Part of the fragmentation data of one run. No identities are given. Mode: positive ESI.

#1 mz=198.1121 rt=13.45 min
'63.027','2'
'74.016','3'
'77.039','5'
'89.034','2'
'89.044','4'
'110.967','2'
'115.055','53'
'116.045','3'
'127.054','11'
'128.059','3'
'140.045','10'
'140.058','3'
'141.058','10'
'142.063','25'
'153.071','4'
'154.072','7'
'167.073','2'
'170.059','100'
'182.085','1'

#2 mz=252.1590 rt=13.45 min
'69.073','3'
'69.076','1'
'73.072','4'
'94.028','4'
'95.038','5'
'96.044','3'
'122.062','48'
'123.069','46'
'136.087','4'
'137.985','11'
'138.090','97'
'149.097','3'
'166.087','4'
'168.086','3'
'169.066','1'
'178.121','3'
'206.157','5'
'252.160','100'

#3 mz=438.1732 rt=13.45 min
'117.059','11'
'132.080','17'
'132.093','10'
'151.076','14'
'178.087','100'
'192.102','12'
'193.137','7'
'217.092','8'
'224.087','10'
'234.112','21'
'251.110','8'
'261.117','17'
'263.161','11'
'274.123','13'
'279.124','34'
'294.095','9'
'307.137','12'
'392.175','14'
'420.158','27'
'420.206','22'
'420.229','11'
'438.172','99'

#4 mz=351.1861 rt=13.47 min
'70.069','1'
'81.032','3'
'84.079','7'
'139.037','14'
'141.067','12'
'145.104','3'
'153.960','11'
'164.064','4'
'164.077','4'
'176.100','6'
'181.964','23'
'198.145','2'
'208.100','9'
'220.104','9'
'238.104','86'
'245.101','5'
'270.127','7'
'305.180','10'
'333.208','5'
'351.190','100'

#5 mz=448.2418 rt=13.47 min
'72.080','5'
'86.098','5'
'120.079','6'
'132.095','4'
'136.071','13'
'147.091','11'
'150.055','10'
'182.072','2'
'192.102','13'
'202.052','8'
'225.068','3'
'242.090','11'
'242.141','6'
'246.117','9'
'253.151','6'
'268.168','9'
'268.187','9'
'276.161','9'
'318.117','13'
'372.161','7'
'430.188','6'
'448.239','100'

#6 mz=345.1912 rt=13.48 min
'70.067','27'
'86.100','27'
'131.043','27'
'143.082','42'
'154.075','47'
'170.102','19'
'172.112','23'
'186.119','28'
'188.107','71'
'197.059','16'
'200.108','35'
'209.084','17'
'212.145','25'
'224.146','17'
'225.086','22'
'240.141','27'
'242.153','16'
'267.101','24'
'285.147','22'
'285.162','51'
'286.142','100'
'327.053','31'

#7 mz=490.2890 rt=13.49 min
'70.068','2'
'72.083','5'
'86.098','7'
'120.078','7'
'137.059','33'
'143.112','2'
'144.100','2'
'179.065','5'
'192.097','2'
'197.060','2'
'219.079','6'
'220.110','8'
'250.141','41'
'262.119','5'
'267.168','40'
'358.175','3'
'358.204','3'
'375.210','3'
'445.231','100'
'446.208','4'
'472.175','2'
'490.292','8'

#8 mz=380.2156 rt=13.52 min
'70.068','14'
'72.082','14'
'120.081','31'
'127.050','18'
'136.070','19'
'154.045','50'
'169.056','21'
'179.086','22'
'196.102','17'
'206.116','18'
'207.106','18'
'221.130','30'
'234.117','19'
'235.109','19'
'263.161','49'
'267.124','13'
'267.135','73'
'285.179','62'
'290.119','28'
'303.104','21'
'309.174','100'
'362.192','62'

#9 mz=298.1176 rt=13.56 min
'117.057','4'
'127.055','9'
'128.048','5'
'130.068','3'
'132.013','2'
'132.068','2'
'152.055','3'
'154.064','32'
'180.074','6'
'181.076','100'
'191.998','3'
'199.078','4'
'199.098','2'
'207.072','2'
'209.069','21'
'249.987','7'
'252.108','4'
'266.013','6'
'268.108','2'
'280.068','3'
'282.055','16'
'298.120','9'

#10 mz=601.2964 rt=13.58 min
'70.067','7'
'86.098','6'
'87.102','4'
'120.083','21'
'181.098','9'
'213.122','6'
'221.056','6'
'230.113','3'
'233.171','4'
'245.134','5'
'280.127','18'
'294.182','7'
'331.029','5'
'422.117','9'
'424.193','3'
'441.250','18'
'469.222','13'
'469.254','6'
'526.253','3'
'565.231','14'
'583.174','7'
'601.297','100'

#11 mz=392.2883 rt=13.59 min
'66.045','5'
'71.086','5'
'81.073','6'
'108.076','9'
'149.022','100'
'150.025','44'
'168.078','8'
'184.089','12'
'214.088','13'
'217.077','10'
'218.065','6'
'230.102','10'
'233.163','33'
'249.143','14'
'249.163','24'
'292.093','7'
'295.143','22'
'300.135','11'
'302.085','11'
'347.230','8'
'374.158','13'
'374.191','38'

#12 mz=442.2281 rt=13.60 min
'116.065','21'
'136.074','39'
'185.166','31'
'186.174','11'
'213.160','15'
'214.159','27'
'235.103','13'
'236.095','13'
'249.123','13'
'249.161','38'
'266.142','10'
'266.160','24'
'268.105','10'
'281.160','35'
'295.173','11'
'310.118','15'
'322.099','11'
'325.105','30'
'406.120','17'
'424.154','55'
'424.193','13'
'442.234','100'

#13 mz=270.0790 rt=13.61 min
'82.957','8'
'155.070','14'
'156.082','18'
'165.037','15'
'167.071','31'
'168.075','62'
'169.084','14'
'181.086','40'
'182.091','33'
'183.086','10'
'184.095','14'
'192.074','10'
'196.098','12'
'197.114','29'
'207.095','17'
'208.097','14'
'209.106','13'
'211.041','24'
'223.121','10'
'224.127','100'
'229.054','9'
'252.119','27'

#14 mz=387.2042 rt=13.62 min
'71.952','3'
'72.082','11'
'72.965','3'
'84.082','4'
'94.035','3'
'119.015','5'
'147.042','4'
'175.035','4'
'178.056','4'
'195.071','66'
'197.125','7'
'201.054','5'
'207.063','7'
'211.070','7'
'211.098','6'
'213.078','100'
'228.139','12'
'231.089','10'
'231.109','6'
'300.053','6'
'341.158','3'
'387.206','47'

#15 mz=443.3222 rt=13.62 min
'70.067','8'
'72.083','49'
'86.098','45'
'136.078','7'
'144.104','25'
'183.115','20'
'185.163','100'
'195.085','7'
'203.070','5'
'208.109','5'
'209.085','5'
'213.157','97'
'231.172','66'
'240.085','5'
'243.170','11'
'282.177','14'
'284.195','6'
'312.225','16'
'326.116','5'
'425.128','16'
'425.175','25'
'425.241','7'

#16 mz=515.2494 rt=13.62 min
'70.067','30'
'84.045','3'
'86.097','5'
'136.076','46'
'144.101','100'
'159.065','4'
'162.066','4'
'181.099','12'
'193.093','4'
'208.059','10'
'209.093','12'
'237.111','3'
'281.002','7'
'290.157','3'
'299.137','4'
'307.151','21'
'307.167','48'
'311.091','5'
'337.068','8'
'410.160','4'
'433.168','15'
'497.211','10'

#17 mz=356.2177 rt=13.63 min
'69.073','9'
'70.068','14'
'84.047','23'
'86.098','100'
'117.068','6'
'120.085','7'
'129.065','15'
'130.062','6'
'130.085','17'
'132.101','30'
'138.060','6'
'147.045','6'
'152.107','17'
'154.073','8'
'165.071','7'
'175.130','11'
'176.112','20'
'178.117','7'
'197.107','7'
'197.129','76'
'242.138','11'
'338.198','6'

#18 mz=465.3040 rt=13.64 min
'120.083','23'
'155.119','20'
'165.074','27'
'166.086','20'
'173.134','21'
'187.099','22'
'201.124','15'
'235.073','16'
'236.143','32'
'253.151','42'
'265.155','60'
'270.097','17'
'276.172','26'
'300.191','27'
'322.211','42'
'336.075','29'
'352.227','64'
'401.155','21'
'419.185','16'
'421.255','97'
'447.190','100'
'447.217','22'

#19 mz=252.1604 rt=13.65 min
'77.041','20'
'94.030','9'
'95.035','23'
'95.045','5'
'105.068','14'
'106.076','14'
'115.956','15'
'122.060','54'
'123.066','77'
'133.050','16'
'152.105','100'
'181.070','19'
'196.056','19'
'252.159','85'

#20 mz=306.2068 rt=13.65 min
'118.065','3'
'120.082','14'
'121.090','5'
'134.095','21'
'135.109','3'
'144.076','4'
'145.091','4'
'146.096','4'
'158.093','5'
'162.089','18'
'172.102','3'
'172.117','2'
'184.106','2'
'190.110','2'
'190.130','2'
'202.161','2'
'260.128','2'
'260.194','5'
'260.209','6'
'270.183','3'
'288.192','95'
'306.206','100'

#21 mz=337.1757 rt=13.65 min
'72.083','47'
'77.037','24'
'91.051','29'
'107.048','28'
'110.062','21'
'120.082','81'
'144.101','100'
'166.086','30'
'182.083','25'
'192.107','28'
'203.080','33'
'222.098','15'
'236.106','23'
'249.108','16'
'262.187','38'
'264.131','27'
'264.148','46'
'265.110','16'
'276.139','17'
'291.121','17'
'319.138','18'
'337.175','89'

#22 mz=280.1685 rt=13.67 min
'66.045','8'
'82.068','5'
'86.101','11'
'87.102','10'
'93.032','14'
'98.976','5'
'121.028','11'
'121.073','20'
'122.034','9'
'122.060','9'
'131.050','7'
'149.025','92'
'150.028','100'
'150.067','3'
'163.044','15'
'166.087','7'
'172.043','7'
'178.054','5'
'179.091','3'
'200.036','11'
'202.047','34'
'234.086','6'

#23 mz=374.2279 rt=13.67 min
'60.048','7'
'86.097','100'
'169.956','6'
'181.028','6'
'181.071','6'
'181.105','14'
'186.118','8'
'187.147','22'
'195.113','6'
'196.099','8'
'197.124','8'
'229.091','7'
'243.144','7'
'245.180','14'
'269.011','10'
'270.004','14'
'275.125','7'
'300.093','10'
'300.146','10'
'328.122','11'
'356.149','11'
'358.048','5'

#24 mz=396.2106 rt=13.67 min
'70.068','12'
'81.075','7'
'95.048','5'
'108.048','5'
'156.100','6'
'170.042','30'
'172.110','4'
'182.086','5'
'186.096','5'
'213.127','7'
'219.112','5'
'236.209','4'
'239.080','5'
'246.107','7'
'265.115','6'
'276.184','4'
'283.126','36'
'303.214','4'
'306.252','4'
'342.259','6'
'378.189','5'
'396.213','100'

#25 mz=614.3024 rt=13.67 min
'84.046','9'
'86.100','35'
'102.054','18'
'195.074','26'
'241.084','32'
'243.133','19'
'245.188','21'
'259.077','7'
'306.100','8'
'342.123','17'
'352.104','13'
'370.121','72'
'419.180','21'
'437.180','10'
'437.219','19'
'455.200','18'
'455.221','47'
'483.201','100'
'596.146','22'
'596.260','25'
'596.334','14'
'614.296','45'

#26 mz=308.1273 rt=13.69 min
'87.045','8'
'96.050','8'
'129.053','5'
'146.062','5'
'148.071','10'
'152.059','7'
'155.080','10'
'166.069','18'
'167.071','13'
'177.053','8'
'192.079','11'
'193.087','8'
'202.080','6'
'205.169','9'
'206.083','9'
'222.088','100'
'246.184','25'
'262.063','10'
'262.147','10'
'276.128','10'
'290.142','10'
'308.130','42'

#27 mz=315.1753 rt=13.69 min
'56.052','12'
'125.093','12'
'139.076','12'
'141.053','9'
'144.097','13'
'146.041','14'
'147.046','13'
'151.057','13'
'161.065','30'
'167.063','27'
'168.065','100'
'181.066','11'
'186.091','11'
'188.111','29'
'195.052','15'
'196.061','33'
'207.102','11'
'243.119','16'
'255.065','21'
'283.095','27'
'297.107','14'
'315.176','16'

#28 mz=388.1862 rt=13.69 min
'70.065','23'
'73.048','12'
'86.099','11'
'120.080','51'
'129.053','13'
'144.101','38'
'151.077','9'
'186.091','18'
'217.137','10'
'231.113','38'
'241.151','22'
'245.125','10'
'249.001','10'
'250.968','35'
'259.096','16'
'265.024','14'
'266.997','100'
'281.055','14'
'355.070','89'
'370.174','17'
'371.099','17'
'388.189','30'

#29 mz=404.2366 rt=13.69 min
'55.057','11'
'70.069','26'
'72.082','4'
'86.099','100'
'133.065','12'
'142.045','6'
'163.071','26'
'167.047','27'
'182.076','28'
'182.105','28'
'192.082','29'
'223.117','46'
'230.120','23'
'245.175','24'
'255.125','8'
'261.031','8'
'314.098','27'
'386.101','81'
'386.127','30'
'386.149','15'
'386.166','10'
'404.240','62'

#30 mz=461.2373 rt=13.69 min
'70.065','28'
'114.089','9'
'116.067','6'
'116.075','21'
'120.080','58'
'130.064','10'
'167.071','15'
'173.086','25'
'173.101','25'
'184.068','8'
'210.097','9'
'227.091','9'
'229.104','4'
'289.155','25'
'320.163','100'
'346.170','16'
'358.173','11'
'365.084','11'
'380.189','11'
'425.183','24'
'443.200','25'
'443.231','19'

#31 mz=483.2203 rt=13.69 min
'70.071','10'
'86.093','5'
'133.059','2'
'166.085','7'
'199.102','5'
'213.114','3'
'226.129','8'
'281.157','19'
'329.149','3'
'340.146','20'
'340.199','3'
'351.132','10'
'370.172','11'
'386.174','100'
'437.232','12'
'447.219','12'
'455.218','16'
'465.191','32'
'465.203','20'

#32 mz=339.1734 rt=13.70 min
'86.094','7'
'110.063','5'
'135.048','6'
'148.075','6'
'155.017','9'
'176.077','13'
'177.056','13'
'180.104','10'
'194.082','7'
'220.101','4'
'224.092','4'
'236.126','15'
'249.035','4'
'253.134','4'
'263.115','18'
'263.128','12'
'293.139','8'
'295.156','4'
'303.144','17'
'321.111','30'
'321.152','33'
'339.172','100'

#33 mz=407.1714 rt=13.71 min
'154.063','23'
'161.064','64'
'162.096','24'
'167.063','24'
'176.067','33'
'203.089','36'
'207.077','72'
'207.105','18'
'213.051','18'
'226.084','38'
'227.094','75'
'228.102','85'
'244.143','49'
'247.093','20'
'264.197','20'
'315.183','100'
'347.072','23'
'361.144','48'
'389.116','49'
'389.165','62'
'389.186','37'
'389.217','74'

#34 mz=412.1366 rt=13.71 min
'70.066','22'
'84.048','24'
'86.097','48'
'112.078','12'
'120.086','4'
'154.085','23'
'164.077','9'
'181.094','5'
'188.089','63'
'247.098','23'
'265.143','24'
'366.182','21'
'376.123','100'
'382.155','7'
'394.156','29'
'412.137','52'

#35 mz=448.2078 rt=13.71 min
'72.079','11'
'81.037','17'
'127.037','11'
'129.068','22'
'135.120','22'
'159.083','8'
'187.142','18'
'224.031','29'
'233.153','64'
'269.178','53'
'272.085','11'
'290.180','33'
'305.192','22'
'351.181','24'
'351.202','24'
'384.191','13'
'402.080','52'
'430.189','100'
'430.211','53'
'430.247','27'

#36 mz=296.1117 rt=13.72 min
'59.049','6'
'65.040','33'
'70.070','8'
'86.098','17'
'93.038','6'
'97.027','2'
'121.026','24'
'123.078','7'
'132.103','13'
'148.079','6'
'149.024','6'
'164.102','30'
'165.002','17'
'165.020','100'
'176.035','4'
'176.057','2'
'232.093','33'
'250.144','11'
'278.149','3'
'278.173','19'
'296.116','9'

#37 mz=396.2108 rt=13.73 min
'70.070','11'
'93.071','3'
'134.101','10'
'146.063','4'
'165.114','19'
'170.048','12'
'184.079','8'
'192.101','12'
'213.128','35'
'220.019','4'
'228.102','31'
'237.124','5'
'253.121','5'
'281.153','40'
'282.050','15'
'283.113','42'
'283.133','10'
'295.092','10'
'352.151','6'
'396.207','100'

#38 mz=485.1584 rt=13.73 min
'136.057','29'
'164.069','24'
'178.096','16'
'188.042','25'
'198.063','9'
'216.061','36'
'216.073','77'
'217.087','100'
'257.178','10'
'310.120','54'
'341.192','46'
'356.109','58'
'370.166','24'
'467.174','53'
'467.212','40'
'467.278','27'

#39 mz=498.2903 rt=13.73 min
'84.044','13'
'86.099','80'
'157.134','22'
'166.085','12'
'185.122','14'
'197.121','11'
'203.137','36'
'225.119','16'
'225.133','15'
'242.159','15'
'268.162','26'
'270.136','14'
'270.152','14'
'274.176','15'
'296.157','62'
'318.234','16'
'325.209','11'
'381.238','53'
'381.263','16'
'383.235','24'
'409.244','100'
'480.205','20'

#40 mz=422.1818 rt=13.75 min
'86.097','25'
'107.049','34'
'166.084','16'
'167.070','100'
'173.063','20'
'177.039','14'
'181.058','22'
'198.094','15'
'205.087','16'
'217.084','16'
'219.056','20'
'219.079','16'
'225.152','24'
'225.183','16'
'234.038','17'
'251.082','39'
'251.095','71'
'263.139','18'
'263.187','33'
'309.111','29'
'325.163','20'
'404.180','22'

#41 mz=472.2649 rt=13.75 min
'86.098','100'
'144.081','17'
'166.088','9'
'171.112','9'
'184.131','9'
'194.116','10'
'200.126','30'
'211.101','15'
'212.125','51'
'213.084','20'
'218.117','21'
'228.127','63'
'228.141','45'
'245.194','11'
'261.149','59'
'270.063','23'
'325.204','57'
'337.164','13'
'409.148','7'
'436.113','51'
'454.170','89'
'454.195','15'

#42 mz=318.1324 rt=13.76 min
'65.039','2'
'70.069','2'
'91.050','3'
'91.057','1'
'103.051','3'
'110.060','7'
'111.051','6'
'127.058','4'
'136.077','3'
'148.972','13'
'150.063','6'
'152.071','100'
'154.060','2'
'162.095','2'
'177.129','4'
'190.127','9'
'194.079','9'
'202.128','6'
'223.136','2'
'247.130','2'
'274.157','2'
'275.120','7'

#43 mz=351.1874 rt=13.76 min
'86.100','3'
'91.052','2'
'93.069','3'
'131.087','2'
'135.081','8'
'144.109','4'
'155.048','4'
'157.069','9'
'164.070','7'
'192.104','17'
'217.097','10'
'221.128','3'
'251.131','3'
'252.116','100'
'260.087','11'
'305.126','9'
'305.144','9'
'316.079','6'

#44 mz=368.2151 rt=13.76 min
'72.083','57'
'86.098','31'
'96.047','47'
'98.059','21'
'124.072','32'
'124.109','21'
'138.054','70'
'152.109','100'
'154.120','65'
'164.059','18'
'175.121','25'
'180.095','32'
'182.085','19'
'209.161','59'
'218.091','21'
'220.140','21'
'237.122','29'
'251.142','23'
'252.102','46'
'254.080','23'
'322.191','26'
'350.161','45'

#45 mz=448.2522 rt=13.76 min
'85.027','16'
'86.092','28'
'116.060','22'
'120.080','19'
'121.101','62'
'129.988','15'
'187.148','37'
'198.087','14'
'205.163','24'
'215.142','15'
'229.166','15'
'233.147','49'
'233.165','16'
'251.162','16'
'252.117','38'
'269.165','17'
'269.177','22'
'311.083','24'
'343.118','19'
'402.075','27'
'430.183','70'
'448.253','100'

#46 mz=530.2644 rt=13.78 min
'86.100','11'
'116.068','31'
'120.078','38'
'151.060','14'
'162.052','33'
'177.068','23'
'211.130','25'
'215.138','17'
'245.114','100'
'253.167','18'
'274.079','29'
'284.100','39'
'299.106','40'
'319.127','42'
'327.150','11'
'387.183','46'
'404.157','47'
'415.200','24'
'419.129','24'
'458.207','50'
'484.209','13'
'512.285','92'

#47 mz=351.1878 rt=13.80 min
'70.064','1'
'120.076','11'
'128.044','1'
'151.071','3'
'159.050','6'
'159.114','1'
'165.066','4'
'178.092','3'
'218.058','2'
'226.105','3'
'234.110','16'
'252.095','5'
'252.111','7'
'252.122','39'
'260.114','7'
'264.061','6'
'273.148','2'
'305.152','24'
'316.107','6'
'333.135','6'
'333.160','6'
'351.190','100'

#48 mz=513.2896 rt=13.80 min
'70.066','8'
'70.070','14'
'86.099','26'
'120.083','7'
'144.095','10'
'227.093','11'
'245.111','100'
'253.156','14'
'257.168','9'
'267.115','7'
'269.193','7'
'281.146','11'
'285.143','17'
'299.162','10'
'325.179','8'
'358.199','12'
'366.174','28'
'385.190','8'
'467.232','19'
'495.177','19'
'495.225','16'
'495.284','10'

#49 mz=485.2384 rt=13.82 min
'84.043','1'
'86.099','3'
'96.043','2'
'102.056','2'
'110.071','1'
'120.081','1'
'136.041','19'
'147.084','2'
'154.086','3'
'178.061','2'
'179.082','49'
'197.123','4'
'207.076','8'
'217.053','1'
'225.091','2'
'243.135','2'
'320.169','2'
'338.153','3'
'338.163','7'
'338.181','2'
'398.149','3'
'485.237','100'

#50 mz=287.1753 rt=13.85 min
'104.052','2'
'131.060','3'
'142.055','2'
'143.057','3'
'144.071','3'
'145.078','5'
'155.060','1'
'157.076','2'
'157.093','2'
'170.115','1'
'171.093','20'
'172.098','10'
'172.110','2'
'173.069','1'
'173.107','34'
'185.107','9'
'199.127','12'
'211.048','1'
'212.092','1'
'230.107','3'
'241.074','2'
'287.174','100'

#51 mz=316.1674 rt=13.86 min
'107.054','10'
'120.085','12'
'130.065','32'
'132.049','11'
'146.061','10'
'152.060','14'
'154.085','7'
'157.084','17'
'163.118','8'
'180.084','13'
'181.120','13'
'195.109','10'
'197.079','20'
'198.092','100'
'209.113','17'
'242.145','14'
'252.164','8'
'270.121','14'
'270.158','16'
'298.144','60'
'298.164','33'
'299.169','8'

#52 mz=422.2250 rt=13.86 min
'121.082','2'
'130.085','2'
'132.083','2'
'182.118','2'
'206.109','2'
'208.101','4'
'210.066','2'
'211.047','2'
'233.124','3'
'234.113','3'
'252.116','10'
'257.109','2'
'292.154','2'
'302.145','2'
'308.086','2'
'309.131','4'
'309.147','10'
'319.205','13'
'365.190','9'
'404.160','3'
'404.198','10'
'422.225','100'

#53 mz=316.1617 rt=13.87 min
'72.082','3'
'83.050','3'
'91.055','4'
'128.059','3'
'130.067','6'
'152.055','5'
'153.070','6'
'157.092','5'
'158.059','5'
'163.109','3'
'169.085','4'
'175.085','5'
'181.120','4'
'183.074','9'
'191.100','3'
'196.086','12'
'196.112','3'
'198.091','99'
'210.091','3'
'270.162','5'
'298.142','100'
'316.162','4'

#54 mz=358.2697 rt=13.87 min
'72.080','2'
'86.098','100'
'132.102','2'
'171.195','1'
'199.180','84'
'209.069','2'
'211.053','3'
'225.068','4'
'227.174','28'
'244.107','2'
'245.161','1'
'245.184','12'
'284.156','1'
'314.139','2'
'328.104','2'
'341.085','1'

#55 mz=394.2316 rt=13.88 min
'86.100','4'
'91.054','3'
'151.072','3'
'154.085','2'
'156.037','2'
'160.079','2'
'164.075','3'
'182.079','23'
'187.098','3'
'233.096','5'
'235.090','9'
'244.077','3'
'249.144','9'
'249.165','4'
'263.141','3'
'277.152','6'
'295.161','79'
'334.172','3'
'348.131','3'
'348.150','3'
'348.159','4'
'394.231','100'

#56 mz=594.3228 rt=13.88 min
'86.095','10'
'117.055','7'
'157.131','10'
'185.123','9'
'197.134','17'
'225.122','22'
'228.132','11'
'236.076','8'
'257.048','8'
'268.163','30'
'296.161','68'
'302.142','9'
'308.069','7'
'323.089','23'
'339.193','11'
'367.199','100'
'479.169','8'
'480.277','65'
'485.143','11'
'559.158','14'
'576.337','12'
'594.317','91'

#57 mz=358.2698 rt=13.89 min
'69.074','2'
'85.046','2'
'86.098','100'
'132.100','4'
'142.085','2'
'146.061','1'
'149.094','1'
'156.063','2'
'162.104','2'
'183.054','2'
'197.069','4'
'199.180','77'
'201.110','2'
'227.177','25'
'245.173','6'
'245.189','18'
'253.086','3'
'298.123','3'
'317.077','2'
'340.150','4'
'340.183','2'
'341.089','7'

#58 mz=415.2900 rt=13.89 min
'69.068','5'
'84.049','6'
'86.098','100'
'137.061','8'
'143.118','40'
'157.135','4'
'171.101','4'
'171.110','6'
'171.121','7'
'183.057','8'
'188.102','4'
'199.176','10'
'204.098','6'
'222.170','4'
'239.168','12'
'245.175','9'
'251.067','6'
'254.134','5'
'265.051','7'
'284.192','23'
'397.108','6'
'397.145','12'

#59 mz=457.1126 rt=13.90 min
'70.066','2'
'116.078','1'
'128.050','2'
'155.062','10'
'156.037','1'
'156.047','3'
'170.073','2'
'183.055','59'
'201.069','4'
'201.130','2'
'211.051','100'
'215.138','2'
'229.061','33'
'413.170','2'

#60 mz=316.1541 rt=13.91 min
'120.044','2'
'127.053','5'
'129.071','2'
'140.914','2'
'141.072','3'
'144.101','7'
'152.062','5'
'153.067','4'
'154.070','3'
'162.102','2'
'168.085','5'
'180.079','2'
'182.047','3'
'183.068','12'
'196.077','5'
'198.091','100'
'216.047','2'
'225.106','2'
'252.130','2'
'281.059','2'
'297.189','3'
'298.140','88'

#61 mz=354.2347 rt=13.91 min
'70.067','28'
'86.100','20'
'93.072','9'
'120.079','10'
'130.085','10'
'130.094','12'
'166.001','37'
'166.092','12'
'173.058','16'
'184.017','12'
'193.005','100'
'199.108','17'
'208.107','17'
'220.999','9'
'221.012','18'
'241.154','14'
'244.142','14'
'248.996','47'
'251.125','10'
'267.005','71'
'274.048','10'
'308.153','21'

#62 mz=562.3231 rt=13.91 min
'70.067','18'
'72.082','5'
'86.097','2'
'144.096','3'
'158.027','2'
'173.136','2'
'178.086','9'
'183.109','15'
'220.147','4'
'221.126','4'
'262.296','4'
'263.138','100'
'282.152','4'
'282.175','5'
'284.098','3'
'288.098','8'
'295.143','6'
'318.089','6'
'358.152','3'
'362.195','8'
'362.214','14'
'562.323','43'

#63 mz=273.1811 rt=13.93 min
'69.073','11'
'71.070','7'
'71.956','2'
'86.097','100'
'97.064','2'
'103.057','6'
'107.051','16'
'114.101','6'
'116.078','6'
'132.104','37'
'152.065','7'
'183.094','13'
'185.110','15'
'227.092','3'

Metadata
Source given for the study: vinegar
Instrument: Agilent 5977B,  TripleTOF5600
Sample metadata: material: commercial vinegar
Dataset: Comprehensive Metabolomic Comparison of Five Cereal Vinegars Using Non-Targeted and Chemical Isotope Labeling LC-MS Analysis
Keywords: GC-MS, LC-MS
Accession: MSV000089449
